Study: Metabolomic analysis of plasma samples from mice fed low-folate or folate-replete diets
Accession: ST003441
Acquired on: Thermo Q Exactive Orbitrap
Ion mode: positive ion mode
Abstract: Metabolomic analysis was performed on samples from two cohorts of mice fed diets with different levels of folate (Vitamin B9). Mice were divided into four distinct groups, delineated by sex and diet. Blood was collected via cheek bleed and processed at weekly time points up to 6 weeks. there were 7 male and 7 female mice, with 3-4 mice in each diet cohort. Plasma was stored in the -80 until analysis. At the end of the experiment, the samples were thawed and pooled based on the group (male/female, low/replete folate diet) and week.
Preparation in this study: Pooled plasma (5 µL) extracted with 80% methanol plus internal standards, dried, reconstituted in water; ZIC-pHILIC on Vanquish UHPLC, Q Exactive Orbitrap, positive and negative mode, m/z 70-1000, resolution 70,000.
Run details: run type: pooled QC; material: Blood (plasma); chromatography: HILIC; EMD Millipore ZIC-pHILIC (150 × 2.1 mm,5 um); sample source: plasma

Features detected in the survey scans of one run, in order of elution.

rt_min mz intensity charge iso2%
6.91 213.113 1.0e5 - -
6.93 139.055 7.4e5 - -
6.93 201.087 5.5e5 - -
6.93 302.121 4.0e5 - -
6.93 139.008 3.9e5 - -
6.93 139.095 3.0e5 - -
6.93 755.221 2.2e5 - -
6.93 396.916 1.2e5 - -
6.93 139.061 1.2e5 - -
6.93 162.113 1.1e5 - -
6.93 102.091 8.9e4 - -
6.93 763.593 8.7e4 - -
6.95 236.073 3.5e5 - -
6.95 876.662 1.1e5 - -
6.95 658.205 9.9e4 - -
6.96 187.058 9.4e5 - -
6.96 159.076 4.0e5 - -
6.96 240.095 3.7e5 - -
6.96 245.077 2.9e5 - -
6.96 209.056 2.6e5 - -
6.96 295.186 1.5e5 - -
6.96 478.146 1.4e5 - -
6.96 172.153 1.1e5 - -
6.96 99.055 9.8e4 - -
6.96 237.196 9.6e4 - -
6.96 84.396 8.4e4 - -
6.98 74.024 4.1e5 - -
6.98 218.114 3.6e5 - -
6.98 758.832 1.7e5 - -
6.98 283.032 1.2e5 - -
6.98 156.138 1.2e5 - -
6.98 194.886 1.1e5 - -
6.98 182.081 1.1e5 - -
6.98 96.064 1.1e5 - -
6.98 211.169 8.4e4 - -
7.00 111.055 3.5e5 - -
7.00 188.103 3.3e5 - -
7.00 208.118 1.5e5 - -
7.00 212.128 1.3e5 - -
7.00 104.074 1.2e5 - -
